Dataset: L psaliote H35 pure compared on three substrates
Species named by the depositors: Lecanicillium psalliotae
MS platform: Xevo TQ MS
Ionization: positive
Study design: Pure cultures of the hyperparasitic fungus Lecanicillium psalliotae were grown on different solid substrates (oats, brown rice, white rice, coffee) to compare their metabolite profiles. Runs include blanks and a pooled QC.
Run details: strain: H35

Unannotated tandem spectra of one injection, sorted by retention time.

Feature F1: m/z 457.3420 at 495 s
strong (>30%): 457.346 428.364 363.169
medium (5-30%): 429.372 428.386 400.362 399.332 337.175 307.110 307.084 285.089 251.047 204.118 165.089
weak (<5%): 419.238 415.214 413.360 413.158 411.151 385.140 382.291 335.190 333.150 311.107 308.106 251.061 234.981 203.102 186.053 173.119 164.090 160.086 156.070

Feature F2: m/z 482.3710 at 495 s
strong (>30%): 482.377 442.296 133.090
medium (5-30%): 471.290 466.241 463.353 451.354 451.335 441.244 421.204 400.099 284.195 284.174 193.042 175.148 125.096
weak (<5%): 476.138

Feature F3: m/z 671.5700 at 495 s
strong (>30%): 641.511 631.367 586.466 569.419 531.386 521.231 462.028 459.285 433.233 417.228 407.195 389.169 353.286 333.144 327.202 301.213 244.213 191.187 175.144 136.120 109.068 93.073
medium (5-30%): 339.280 107.084

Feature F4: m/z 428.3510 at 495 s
strong (>30%): 192.116 165.093 137.098
medium (5-30%): 409.378 385.375 373.313 349.144 342.026 322.194 303.273 300.262 293.031 287.237 233.153 217.116 206.117 205.126 204.111 203.105 201.166 189.102 177.095 177.084 167.096 166.094 166.080 165.125 164.088 164.073 161.198 154.947 136.084 128.058 122.073 121.060 95.085

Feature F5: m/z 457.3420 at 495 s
strong (>30%): 428.368 363.169 307.106
medium (5-30%): 429.364 428.338 411.220 411.151 403.201 364.174 363.147 351.263 338.184 302.225 285.104 283.261 251.274 251.068 251.039 204.108 203.112 193.049 165.093 164.088 136.090 84.941
weak (<5%): 439.253 427.372 427.354 401.225 400.332 373.181 337.176 190.094 175.077

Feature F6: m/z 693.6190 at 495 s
strong (>30%): 691.538 680.576 653.459 647.510 611.218 600.489 599.506 586.009 548.204 521.162 437.318 325.200 314.283 298.274 263.230 203.176 95.085 85.068
medium (5-30%): 691.567 685.625 678.623 677.653 653.412 650.459 648.445 551.375 471.149 449.367 379.264 363.164 337.192 337.166 311.164 243.219 117.054 105.071

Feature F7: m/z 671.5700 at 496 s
strong (>30%): 433.241 333.144 313.265 239.160
medium (5-30%): 669.595 653.522 651.427 641.515 635.540 634.603 633.423 629.370 621.536 587.471 530.374 487.338 473.329 433.210 410.200 399.252 390.266 359.200 336.170 335.283 335.212 333.247 333.123 331.219 331.144 279.227 261.236 261.209 247.235 187.144 183.032

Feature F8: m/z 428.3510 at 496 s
strong (>30%): 165.088
medium (5-30%): 396.331 373.296 309.153 304.276 301.149 279.091 233.046 217.171 205.129 204.114 191.146 190.096 189.088 163.105 121.066
weak (<5%): 410.149 341.015 311.294 291.306 195.000 166.094 136.081 109.103 93.074

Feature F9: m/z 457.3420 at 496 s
strong (>30%): 428.361 363.175 307.105
medium (5-30%): 429.369 411.210 379.302 364.183 337.183 308.106 306.906 285.094 251.052 239.094 204.116
weak (<5%): 428.503 412.167 233.189 165.095

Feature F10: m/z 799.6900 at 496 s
strong (>30%): 603.534 339.290 184.073
medium (5-30%): 783.624 782.588 769.607 765.628 755.436 747.581 717.395 714.507 661.434 600.549 543.377 531.375 522.469 503.370 471.369 358.289 311.125 214.168 159.075 139.110 125.110 112.996
weak (<5%): 783.549 782.548 781.598 752.609 640.513 609.468 604.330 277.098 227.135 185.072 163.112

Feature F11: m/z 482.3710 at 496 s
strong (>30%): 442.087 400.111 393.296 283.175 273.195 186.058 172.100 109.095 97.101 69.030

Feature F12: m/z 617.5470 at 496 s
strong (>30%): 599.499 525.458 377.868 339.290 279.231 261.219 259.161 135.115
medium (5-30%): 601.503 600.510 598.489 543.504 543.463 474.220 474.064 439.389 438.363 413.353 337.269 336.253 335.254 303.275 297.229 259.249 219.207 167.142 166.131 161.135 153.120 135.124 119.085 109.105 107.090 90.052 81.075 79.052

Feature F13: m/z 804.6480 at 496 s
strong (>30%): 745.481 622.482 621.487
medium (5-30%): 747.477 746.479 746.446 622.508 621.702 621.675 599.500 524.303 523.329 507.369 491.368 326.961 297.328 279.226 245.229 184.074 109.102 67.057
weak (<5%): 791.105 307.298

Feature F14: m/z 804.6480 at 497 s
strong (>30%): 745.492 622.491 621.482
medium (5-30%): 747.478 746.487 745.461 626.582 623.517 617.502 600.499 523.323 507.365 491.369 147.118 135.116
weak (<5%): 623.471 549.375 524.327 522.306

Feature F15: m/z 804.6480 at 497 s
strong (>30%): 746.491 745.476 622.489 621.486
medium (5-30%): 786.585 747.473 626.584 623.492 600.508 599.500 523.328 507.366 491.384 262.249 261.290 261.221 81.074
weak (<5%): 627.576 508.402 507.340 491.359 420.391

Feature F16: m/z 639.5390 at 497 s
strong (>30%): 625.249 545.208 543.120 516.945 498.277 497.326 497.298 497.271 445.269 337.279 309.307 292.137 284.274 276.941 260.154 248.010 225.873 163.797 154.021 146.005 121.069 109.106 98.859 55.051
medium (5-30%): 292.363

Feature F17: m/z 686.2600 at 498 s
strong (>30%): 431.085 430.090 355.071 343.014 342.022 341.021 221.083
medium (5-30%): 647.458 548.472 547.467 433.084 432.105 432.079 431.114 429.086 415.047 401.992 357.075 356.072 356.048 355.057 344.005 325.004 282.200 282.052 281.049 227.042 222.085 208.036 207.027 102.127 73.047
weak (<5%): 489.052 385.782 358.074 297.102

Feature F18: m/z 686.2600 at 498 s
strong (>30%): 431.090 430.090 357.064 356.067 355.071 343.016 342.024 341.018 282.050 221.080 102.129
medium (5-30%): 666.615 647.476 547.468 487.306 476.996 433.081 432.081 429.105 429.087 412.201 344.021 342.002 337.271 281.051 269.000 241.091 224.091 223.083 223.071 223.059 222.088 209.027 208.033 207.030 149.045

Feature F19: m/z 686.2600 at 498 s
strong (>30%): 431.086 430.090 429.090 355.070 343.012 342.017 341.025 341.007 222.078 221.085 207.031 102.130
medium (5-30%): 648.444 489.070 476.000 474.316 433.092 432.103 403.989 401.984 400.995 358.070 357.064 356.071 342.042 341.182 282.058 281.051 268.996 267.998 267.001 221.068 208.031 147.064 74.100 73.046

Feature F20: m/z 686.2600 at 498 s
strong (>30%): 430.090 357.063 355.068 343.018 342.015 341.016 267.000 221.086
medium (5-30%): 667.648 490.059 489.062 433.098 432.076 431.100 431.076 429.115 429.090 401.985 400.991 358.069 356.070 344.013 341.032 283.039 282.050 281.052 227.185 223.082 223.058 222.082 209.019 208.036 207.034 148.067 102.129 73.046

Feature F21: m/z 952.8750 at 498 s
strong (>30%): 950.723 950.684 684.519 672.472 671.482 657.502 655.478 654.480 639.497 339.215 78.974
medium (5-30%): 935.500 846.961 826.303 727.482 671.520 657.532 656.498 655.502 653.500 653.477 546.943 522.587 511.469 393.251 367.232 353.233 337.240 313.679 293.246 290.747 281.321 267.205 256.975 162.823

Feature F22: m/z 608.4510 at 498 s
strong (>30%): 355.069 221.084
medium (5-30%): 495.265 489.057 400.980 357.069 356.068 282.044 281.051 267.002 266.987 222.082 73.048
weak (<5%): 551.310 326.963 268.991 265.018

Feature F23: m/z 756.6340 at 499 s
strong (>30%): 184.072
medium (5-30%): 602.521 475.312
weak (<5%): 672.493 320.246

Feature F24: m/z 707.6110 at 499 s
strong (>30%): 707.605 669.436
medium (5-30%): 691.639 670.445 670.410 667.498 663.460 648.534 648.513 647.524 628.589 622.413 527.954 451.313 427.283 386.290 353.270 331.171 307.261 293.202 269.119 264.238 250.254 69.071 67.060
weak (<5%): 665.450 663.430 634.468 615.462 593.520 546.451 502.145 495.270 463.368 165.182

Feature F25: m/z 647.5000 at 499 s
strong (>30%): 608.420
medium (5-30%): 609.436 609.415 592.401 591.394 535.330

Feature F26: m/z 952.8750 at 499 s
strong (>30%): 950.715 834.993 672.482 671.498 671.459 656.518 655.478 639.499 599.488 473.378 337.229 335.220 283.260
medium (5-30%): 892.593 711.355 671.527 657.511 655.521 653.488 623.493 616.499 598.460 546.542 539.955 369.285 353.220 340.248 337.275 331.225 313.278 297.680 288.195 280.988 263.248 261.234 121.097

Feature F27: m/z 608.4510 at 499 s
strong (>30%): 356.069 355.070
medium (5-30%): 592.564 552.344 552.322 551.335 489.066 415.032 402.987 400.983 356.090 326.968 281.050 268.001 266.998 222.083 221.083 73.046
weak (<5%): 400.959 357.078 267.017

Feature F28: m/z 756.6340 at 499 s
strong (>30%): 184.073
medium (5-30%): 672.534 671.523 615.513 615.460 602.519 601.517 314.281 186.081 86.098
weak (<5%): 659.486 477.348 411.363 125.002

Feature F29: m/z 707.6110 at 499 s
strong (>30%): 669.456 669.419 663.474 647.529 639.488 561.476 495.270 451.315 281.108
medium (5-30%): 692.666 690.648 677.573 673.520 669.489 668.471 608.375 604.578 602.533 577.350 555.393 551.342 523.388 474.185 473.152 402.217 399.185 367.277 357.137 356.284 351.155 313.226 309.095 205.125 147.081

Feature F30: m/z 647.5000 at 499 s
strong (>30%): 608.417
medium (5-30%): 609.424 591.397 535.333
weak (<5%): 536.339

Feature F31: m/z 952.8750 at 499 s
strong (>30%): 671.466 655.479 653.478
medium (5-30%): 950.684 937.587 911.627 910.757 901.138 867.617 794.622 793.541 723.236 674.499 673.505 672.499 671.493 659.507 658.392 657.545 657.512 656.487 652.468 640.467 590.508 532.374 451.300 429.328 421.236 353.230 337.225 318.254 293.258 283.267 278.239 277.230

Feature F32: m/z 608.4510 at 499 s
strong (>30%): 355.067 221.085
medium (5-30%): 608.452 592.554 563.186 551.325 495.268 415.024 400.989 356.085 356.066 326.970 283.051 282.286 281.048 268.990 267.990 266.997 223.083
weak (<5%): 593.575 147.074

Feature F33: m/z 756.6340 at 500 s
strong (>30%): 184.072
medium (5-30%): 671.497 618.518 86.097
weak (<5%): 601.524 601.501 185.074

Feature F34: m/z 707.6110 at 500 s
strong (>30%): 707.605 669.446 451.304 354.276
medium (5-30%): 705.719 691.530 674.659 667.473 664.460 663.460 663.431 648.525 647.524 615.461 599.475 548.199 545.162 463.364 452.335 428.313 413.394 407.772 355.295 269.246 262.216 193.042 69.071
weak (<5%): 692.675 690.643 674.620 669.534 664.440 608.391 340.257 309.294 269.172

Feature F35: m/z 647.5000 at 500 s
strong (>30%): 608.419
medium (5-30%): 609.421 592.396 591.398 535.332

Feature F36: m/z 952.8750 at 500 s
strong (>30%): 815.488 673.508 673.482 671.522 671.478 657.495 656.492 655.499 653.478 640.499 639.500 557.381 507.395 409.135 353.234 337.243
medium (5-30%): 739.505 674.486 672.488 658.505 655.525 654.506 654.467 637.465 616.478 615.537 602.541 559.305 480.380 421.258 391.210 378.290 301.221 289.204 259.204 133.103

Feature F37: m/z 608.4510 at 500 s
strong (>30%): 355.068
medium (5-30%): 608.456 592.574 495.266 415.035 357.077 356.081 356.057 328.319 285.013 282.052 281.054 281.044 267.995 267.014 267.001 248.984 221.081 151.150 137.131
weak (<5%): 517.408 326.955 283.046 266.988

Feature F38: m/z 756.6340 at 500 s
strong (>30%): 184.075
medium (5-30%): 718.527 671.516 602.518 601.521 573.494 185.078 125.001
weak (<5%): 595.453 375.219 339.286 333.177 86.102

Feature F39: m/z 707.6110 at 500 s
strong (>30%): 669.443 451.305 353.268 259.196
medium (5-30%): 692.676 691.531 674.648 670.438 669.828 669.617 669.485 664.469 663.485 647.523 607.398 507.208 472.180 428.306 400.224 399.192 380.337 309.088 287.083 279.218 149.129 149.077 125.089 122.093
weak (<5%): 599.512

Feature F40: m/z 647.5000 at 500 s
strong (>30%): 609.422 608.419
medium (5-30%): 592.393 591.387
weak (<5%): 535.328
